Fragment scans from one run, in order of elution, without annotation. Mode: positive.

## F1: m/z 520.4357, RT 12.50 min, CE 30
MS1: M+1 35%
88.1126 [4]
97.0367 [4]
102.1281 [100]

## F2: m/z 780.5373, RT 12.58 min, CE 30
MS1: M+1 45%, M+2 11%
59.0737 [4]
86.0969 [8]
184.0730 [100]
222.0885 [6]

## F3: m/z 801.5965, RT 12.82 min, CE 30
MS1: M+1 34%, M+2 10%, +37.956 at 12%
59.0737 [5]
86.0969 [9]
124.9997 [4]
184.0730 [100]
219.1739 [51]
222.0883 [8]
339.2882 [5]

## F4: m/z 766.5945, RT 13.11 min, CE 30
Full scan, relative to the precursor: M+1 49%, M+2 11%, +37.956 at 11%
86.0969 [9]
184.0730 [100]
766.5938 [4]

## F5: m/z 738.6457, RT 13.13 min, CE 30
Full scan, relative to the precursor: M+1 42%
86.0969 [9]
124.9998 [4]
184.0731 [100]

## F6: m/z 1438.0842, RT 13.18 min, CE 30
124.9997 [5]
184.0730 [100]
185.0765 [7]
706.5366 [8]
707.5400 [7]
732.5519 [8]
733.5557 [8]

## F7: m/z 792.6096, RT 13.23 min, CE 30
57.0707 [4]
86.0969 [8]
95.0859 [4]
184.0731 [100]
605.5499 [5]
606.5526 [5]
607.5559 [32]
792.6108 [4]

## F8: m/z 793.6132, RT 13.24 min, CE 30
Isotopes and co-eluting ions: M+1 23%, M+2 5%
86.0969 [9]
124.9999 [4]
184.0731 [100]
185.0767 [13]
608.5591 [11]
793.6143 [5]

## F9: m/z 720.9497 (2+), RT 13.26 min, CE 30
126.0549 [8]
138.0549 [6]
144.0654 [6]
184.0731 [100]
186.0759 [9]
204.0864 [12]
264.2681 [31]
274.0918 [8]
604.6024 [8]

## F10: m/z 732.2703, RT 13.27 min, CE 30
86.0969 [9]
184.0730 [100]

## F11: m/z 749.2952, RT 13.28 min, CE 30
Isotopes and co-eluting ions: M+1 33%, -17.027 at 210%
57.0707 [18]
62.0244 [31]
71.0862 [12]
74.0245 [4]
85.1018 [7]
104.0711 [4]
184.0731 [7]
286.2736 [50]
732.2687 [100]

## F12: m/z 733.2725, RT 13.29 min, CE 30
86.0969 [7]
184.0731 [100]
185.0767 [13]

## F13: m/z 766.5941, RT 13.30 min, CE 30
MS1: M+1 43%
86.0969 [9]
184.0731 [100]
766.5924 [5]

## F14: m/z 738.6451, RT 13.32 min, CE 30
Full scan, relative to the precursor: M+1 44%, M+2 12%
86.0969 [8]
184.0731 [100]

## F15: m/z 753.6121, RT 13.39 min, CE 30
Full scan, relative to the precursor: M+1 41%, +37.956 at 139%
86.0969 [9]
184.0730 [100]
753.6116 [5]

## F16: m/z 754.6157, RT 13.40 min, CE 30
86.0969 [14]
124.9998 [4]
146.9815 [12]
184.0730 [100]
185.0766 [13]
571.4691 [8]
695.4600 [5]

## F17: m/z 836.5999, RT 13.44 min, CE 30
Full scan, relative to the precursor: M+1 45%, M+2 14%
86.0969 [9]
184.0731 [100]
222.0887 [6]

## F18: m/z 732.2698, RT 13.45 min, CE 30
86.0969 [7]
184.0731 [100]
732.2701 [5]

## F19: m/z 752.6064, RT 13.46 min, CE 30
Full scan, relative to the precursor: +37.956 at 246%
86.0969 [10]
184.0731 [100]

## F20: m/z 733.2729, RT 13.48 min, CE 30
86.0969 [8]
124.9999 [4]
184.0731 [100]
185.0767 [14]

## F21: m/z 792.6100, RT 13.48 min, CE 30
86.0969 [9]
184.0731 [100]
607.5562 [9]
792.6057 [4]

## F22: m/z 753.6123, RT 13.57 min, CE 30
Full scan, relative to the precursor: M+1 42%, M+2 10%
86.0969 [8]
184.0731 [100]
753.6110 [5]

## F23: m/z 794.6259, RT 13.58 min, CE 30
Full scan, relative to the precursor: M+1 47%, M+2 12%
86.0969 [9]
124.9998 [4]
184.0731 [100]
794.6259 [6]

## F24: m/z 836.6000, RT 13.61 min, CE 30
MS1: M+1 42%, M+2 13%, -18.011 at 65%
86.0970 [9]
124.9999 [4]
184.0731 [100]
222.0886 [5]

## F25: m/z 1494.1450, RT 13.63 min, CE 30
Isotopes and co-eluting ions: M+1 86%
124.9998 [5]
184.0730 [100]
734.5678 [14]
760.5834 [14]
1494.1448 [18]

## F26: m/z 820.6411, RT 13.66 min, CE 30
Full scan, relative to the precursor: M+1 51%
86.0969 [7]
184.0730 [100]
820.6405 [6]

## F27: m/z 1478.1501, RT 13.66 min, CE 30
124.9998 [5]
184.0730 [100]
718.5729 [16]
760.5832 [9]
1478.1490 [15]

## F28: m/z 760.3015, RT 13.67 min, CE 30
86.0969 [8]
184.0731 [100]

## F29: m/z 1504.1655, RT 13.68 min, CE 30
124.9998 [5]
184.0731 [100]
744.5891 [16]
760.5837 [9]
1504.1659 [17]

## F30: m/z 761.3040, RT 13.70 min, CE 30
86.0969 [8]
184.0732 [100]
185.0767 [13]
761.3036 [6]

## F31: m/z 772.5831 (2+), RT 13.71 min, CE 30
124.9999 [4]
184.0732 [100]
772.5861 [14]

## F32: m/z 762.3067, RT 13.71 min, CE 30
86.0970 [8]
184.0731 [100]
185.0767 [25]
186.0775 [10]
762.3068 [7]

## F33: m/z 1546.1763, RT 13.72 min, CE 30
124.9998 [6]
184.0731 [100]
760.5835 [15]
786.5992 [16]
1546.1766 [17]

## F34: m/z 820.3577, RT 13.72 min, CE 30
86.0970 [8]
184.0732 [100]

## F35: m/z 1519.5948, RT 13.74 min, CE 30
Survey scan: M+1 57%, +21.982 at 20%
124.9998 [5]
184.0731 [100]
314.3046 [22]
760.3002 [83]
760.5827 [22]

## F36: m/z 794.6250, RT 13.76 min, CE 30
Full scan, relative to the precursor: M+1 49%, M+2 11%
86.0969 [9]
184.0731 [100]
794.6215 [5]

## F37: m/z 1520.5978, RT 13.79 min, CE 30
124.9998 [5]
184.0730 [100]
314.3046 [5]
760.3004 [16]
760.5833 [25]
761.3032 [16]
761.5864 [5]

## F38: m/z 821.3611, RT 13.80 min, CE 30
86.0969 [8]
184.0731 [100]
185.0767 [12]

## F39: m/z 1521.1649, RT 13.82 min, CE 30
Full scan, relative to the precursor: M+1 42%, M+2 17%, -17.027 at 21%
124.9998 [5]
184.0730 [100]
185.0765 [6]
760.3007 [7]
760.5836 [14]
761.3037 [9]
761.5870 [15]
1521.1642 [21]

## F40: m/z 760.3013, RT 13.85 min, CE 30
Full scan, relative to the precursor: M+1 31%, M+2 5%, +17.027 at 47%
57.0707 [8]
62.0245 [15]
71.0862 [5]
86.0970 [7]
184.0732 [100]
314.3049 [19]
760.3010 [17]

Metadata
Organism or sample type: Mus musculus
MS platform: Thermo Q Exactive Plus Orbitrap
Method: positive ionization, reversed phase lipidomics
Material: Neuro2A cells
Time: 48 hours after transfection
Strain: N2A Piezo1 knockout cell line
Sample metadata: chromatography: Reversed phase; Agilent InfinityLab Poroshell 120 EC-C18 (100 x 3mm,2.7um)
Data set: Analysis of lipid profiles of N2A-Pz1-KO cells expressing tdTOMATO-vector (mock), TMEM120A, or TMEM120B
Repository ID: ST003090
